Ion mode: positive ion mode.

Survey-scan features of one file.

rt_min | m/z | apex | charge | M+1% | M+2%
3.33 | 254.114 | 5.1e2 | - | - | -
3.33 | 184.121 | 2.9e2 | - | - | -
3.33 | 203.135 | 2.1e2 | - | - | -
3.33 | 185.129 | 1.2e2 | - | - | -
3.33 | 138.133 | 8.0e1 | - | - | -
3.33 | 136.116 | 3.8e1 | - | - | -
3.35 | 862.249 | 1.8e3 | - | - | -
3.35 | 864.247 | 4.8e2 | - | - | -
3.35 | 494.133 | 4.6e2 | 1 | 13 | -
3.35 | 204.132 | 9.4e1 | - | - | -
3.35 | 190.057 | 5.2e1 | - | - | -
3.37 | 369.120 | 7.8e2 | - | - | -
3.37 | 1000.126 | 2.8e2 | - | - | -
3.37 | 998.132 | 2.8e2 | - | - | -
3.37 | 208.070 | 1.6e2 | - | - | -
3.37 | 875.115 | 4.8e1 | - | - | -
3.38 | 130.068 | 4.6e2 | 1 | 13 | -
3.38 | 422.038 | 6.1e1 | - | - | -
3.38 | 667.061 | 4.5e1 | - | - | -
3.38 | 914.234 | 4.2e1 | - | - | -
3.40 | 505.001 | 3.3e2 | 1 | 25 | 65
3.40 | 193.092 | 1.2e2 | - | - | -
3.43 | 158.969 | 5.3e1 | - | - | -
3.52 | 193.055 | 3.6e2 | - | - | -
3.52 | 584.132 | 6.6e1 | - | - | -
3.52 | 129.057 | 3.4e1 | - | - | -
3.54 | 758.245 | 2.6e3 | 1 | 30 | -
3.54 | 786.191 | 1.9e2 | - | - | -
3.54 | 450.125 | 1.7e2 | - | - | -
3.54 | 813.163 | 1.6e2 | - | - | -
3.54 | 546.066 | 7.7e1 | - | - | -
3.54 | 548.064 | 3.3e1 | - | - | -
3.54 | 457.125 | 3.3e1 | - | - | -
3.55 | 145.960 | 5.8e1 | - | - | -
3.57 | 611.177 | 1.1e3 | 1 | 31 | 9
3.57 | 147.049 | 1.4e2 | - | - | -
3.59 | 465.108 | 6.1e1 | - | - | -
3.64 | 117.962 | 5.5e1 | - | - | -
3.64 | 100.014 | 3.5e1 | - | - | -
3.66 | 369.130 | 6.6e1 | - | - | -
3.66 | 145.958 | 4.7e1 | - | - | -
3.67 | 140.999 | 4.4e1 | - | - | -
3.67 | 146.065 | 3.6e1 | - | - | -
3.69 | 184.989 | 4.5e1 | - | - | -
3.69 | 141.963 | 3.4e1 | - | - | -
3.71 | 653.104 | 7.4e1 | - | - | -
3.71 | 287.067 | 4.2e1 | - | - | -
3.72 | 741.247 | 3.3e4 | 1 | 38 | 6
3.72 | 595.185 | 8.4e3 | 1 | 18 | -
3.72 | 433.124 | 3.1e3 | 1 | 26 | 6
3.72 | 887.312 | 1.5e3 | 1 | 42 | -
3.72 | 769.201 | 6.3e2 | 2 | 70 | -
3.72 | 1537.414 | 4.9e2 | 1 | 79 | 72
3.72 | 1482.495 | 4.8e2 | 1 | 45 | -
3.72 | 744.264 | 4.6e2 | - | - | -
3.72 | 797.169 | 2.7e2 | - | - | -
3.72 | 771.203 | 1.4e2 | - | - | -
3.72 | 799.171 | 1.3e2 | 1 | 37 | -
3.72 | 1534.409 | 1.2e2 | - | - | -
3.72 | 836.172 | 7.2e1 | - | - | -
3.72 | 869.140 | 6.6e1 | - | - | -
3.74 | 651.106 | 1.5e2 | - | - | -
3.74 | 530.073 | 1.1e2 | 1 | 26 | -
3.74 | 794.164 | 1.0e2 | 1 | 51 | -
3.74 | 846.168 | 3.7e1 | - | - | -
3.79 | 868.134 | 1.0e2 | - | - | -
3.79 | 867.138 | 8.2e1 | - | - | -
3.81 | 660.331 | 9.0e2 | 1 | 40 | 10
3.81 | 207.069 | 6.4e2 | - | - | -
3.81 | 208.078 | 9.8e1 | - | - | -
3.81 | 176.974 | 8.2e1 | - | - | -
3.81 | 498.278 | 7.7e1 | - | - | -
3.81 | 440.054 | 7.3e1 | - | - | -
3.81 | 773.236 | 4.7e1 | - | - | -
3.81 | 177.061 | 3.8e1 | - | - | -
3.81 | 875.178 | 3.4e1 | - | - | -
3.84 | 600.310 | 4.7e2 | 1 | 40 | 8
3.84 | 117.964 | 7.7e1 | - | - | -
3.84 | 140.997 | 5.2e1 | - | - | -
3.86 | 595.183 | 6.9e2 | - | - | -
3.89 | 133.979 | 3.6e1 | - | - | -
3.91 | 630.317 | 1.1e2 | - | - | -
3.93 | 631.322 | 7.4e1 | - | - | -
3.94 | 404.166 | 1.8e2 | - | - | -
3.94 | 209.160 | 9.6e1 | - | - | -
3.96 | 611.179 | 1.4e4 | 1 | 20 | 6
3.96 | 449.120 | 7.7e2 | 1 | 25 | -
3.96 | 640.132 | 2.9e2 | - | - | -
3.96 | 713.112 | 2.2e2 | - | - | -
3.96 | 706.340 | 1.3e2 | - | - | -
3.96 | 643.173 | 1.3e2 | - | - | -
3.96 | 505.043 | 8.8e1 | - | - | -
3.96 | 448.109 | 3.5e1 | - | - | -
3.96 | 145.055 | 3.3e1 | - | - | -
3.98 | 690.340 | 5.7e1 | - | - | -
4.00 | 660.332 | 7.8e2 | 1 | 42 | 11
4.05 | 145.959 | 6.1e1 | - | - | -
4.06 | 581.166 | 1.0e3 | 1 | 31 | 10
4.06 | 753.075 | 3.3e1 | - | - | -
4.08 | 627.175 | 3.3e3 | 1 | 32 | -
4.08 | 303.057 | 1.1e3 | 1 | 21 | -
4.08 | 465.116 | 5.3e2 | - | - | -
4.08 | 683.094 | 3.6e2 | - | - | -
4.08 | 757.243 | 1.6e2 | - | - | -
4.08 | 685.097 | 1.5e2 | - | - | -
4.08 | 480.181 | 8.6e1 | - | - | -
4.08 | 302.049 | 3.4e1 | - | - | -
4.15 | 354.128 | 1.4e2 | 1 | 22 | -
4.15 | 787.250 | 8.3e1 | - | - | -
4.15 | 207.071 | 6.3e1 | - | - | -
4.15 | 100.013 | 3.6e1 | - | - | -
4.23 | 433.122 | 1.3e3 | 1 | 8 | -
4.23 | 623.138 | 6.0e2 | 1 | 64 | -
4.23 | 236.189 | 4.5e2 | - | - | -
4.23 | 648.098 | 1.8e2 | 1 | 32 | -
4.23 | 699.112 | 1.3e2 | 1 | 34 | -
4.23 | 1843.476 | 9.8e1 | - | - | -
4.23 | 145.053 | 3.5e1 | - | - | -
4.25 | 595.182 | 2.2e4 | 1 | 20 | 5
4.25 | 1245.286 | 6.4e2 | 1 | 61 | 62
4.25 | 697.113 | 2.4e2 | - | - | -
4.25 | 1190.363 | 7.8e1 | - | - | -
4.27 | 651.107 | 5.3e1 | - | - | -
4.28 | 449.119 | 1.4e3 | 1 | 24 | -
4.28 | 565.174 | 2.1e2 | - | - | -
4.28 | 693.129 | 5.6e1 | - | - | -
4.30 | 1277.303 | 1.5e2 | - | - | -
4.32 | 625.195 | 2.0e4 | 1 | 17 | -
4.32 | 463.135 | 7.5e2 | - | - | -
4.32 | 727.124 | 2.7e2 | - | - | -
4.32 | 628.206 | 2.2e2 | - | - | -
4.32 | 678.110 | 1.8e2 | - | - | -
4.32 | 1275.288 | 1.2e2 | - | - | -
4.32 | 140.998 | 3.6e1 | - | - | -
4.34 | 741.249 | 2.5e2 | - | - | -
4.34 | 543.274 | 4.1e1 | - | - | -
4.35 | 449.119 | 1.0e3 | - | - | -
4.35 | 544.280 | 9.1e2 | 1 | 31 | -
4.35 | 667.100 | 4.4e2 | - | - | -
4.35 | 288.068 | 3.5e2 | - | - | -
4.35 | 669.101 | 2.4e2 | - | - | -
4.35 | 664.096 | 1.7e2 | - | - | -
4.37 | 611.177 | 3.2e3 | 1 | 39 | 11
4.37 | 514.269 | 9.8e2 | 1 | 32 | -
4.37 | 381.043 | 3.4e2 | - | - | -
4.37 | 383.039 | 1.5e2 | - | - | -
4.37 | 617.362 | 8.3e1 | - | - | -
4.37 | 542.270 | 5.7e1 | - | - | -
4.39 | 287.062 | 6.9e2 | - | - | -
4.40 | 771.260 | 1.2e2 | - | - | -
4.40 | 117.965 | 6.6e1 | - | - | -
4.42 | 186.973 | 5.4e1 | - | - | -
4.44 | 167.111 | 5.6e1 | - | - | -
4.44 | 742.253 | 4.3e1 | - | - | -
4.45 | 484.262 | 4.4e1 | - | - | -
4.47 | 135.121 | 9.5e1 | - | - | -
4.49 | 111.022 | 8.0e1 | - | - | -
4.51 | 133.978 | 3.5e1 | - | - | -
4.56 | 140.960 | 4.4e1 | - | - | -
4.56 | 449.112 | 3.2e1 | - | - | -
4.57 | 680.138 | 4.5e1 | - | - | -
4.59 | 579.187 | 1.6e4 | 1 | 20 | 5
4.59 | 433.121 | 3.0e3 | - | - | -
4.59 | 434.130 | 8.2e2 | - | - | -
4.59 | 676.137 | 3.6e2 | - | - | -
4.59 | 531.080 | 7.0e1 | - | - | -
4.61 | 532.071 | 1.4e2 | - | - | -
4.61 | 571.105 | 1.1e2 | - | - | -
4.61 | 287.063 | 1.0e2 | - | - | -
4.61 | 129.060 | 3.3e1 | - | - | -
4.64 | 626.211 | 3.3e1 | - | - | -
4.66 | 463.137 | 7.9e2 | - | - | -
4.66 | 560.087 | 1.6e2 | - | - | -
4.66 | 111.022 | 4.6e1 | - | - | -
4.68 | 609.198 | 2.3e3 | 1 | 53 | 14
4.68 | 147.049 | 2.1e2 | - | - | -
4.68 | 231.984 | 6.0e1 | - | - | -
4.68 | 741.241 | 3.6e1 | - | - | -
4.69 | 438.251 | 5.5e2 | 1 | 12 | -
4.69 | 374.158 | 4.4e1 | - | - | -
4.71 | 498.273 | 1.1e3 | 1 | 29 | -
4.71 | 558.298 | 2.1e2 | - | - | -
4.71 | 322.220 | 8.2e1 | - | - | -
4.73 | 528.288 | 2.8e2 | 1 | 53 | -
4.74 | 528.285 | 4.7e2 | 1 | 31 | -
4.74 | 141.001 | 4.3e1 | - | - | -
4.74 | 139.992 | 3.7e1 | - | - | -
4.78 | 563.084 | 8.7e1 | - | - | -
4.78 | 500.279 | 4.3e1 | - | - | -
4.79 | 468.262 | 5.1e2 | 1 | 30 | -
4.79 | 355.128 | 1.9e2 | - | - | -
4.81 | 140.957 | 3.9e1 | - | - | -
4.83 | 147.049 | 1.3e2 | - | - | -
4.85 | 325.114 | 4.9e1 | - | - | -
4.86 | 739.105 | 4.2e2 | - | - | -
4.86 | 735.105 | 1.7e2 | 1 | 40 | -
4.86 | 580.193 | 4.4e1 | - | - | -
4.88 | 498.271 | 2.1e3 | 1 | 34 | 6
4.88 | 737.107 | 8.8e2 | - | - | -
4.88 | 1077.199 | 7.9e2 | - | - | -
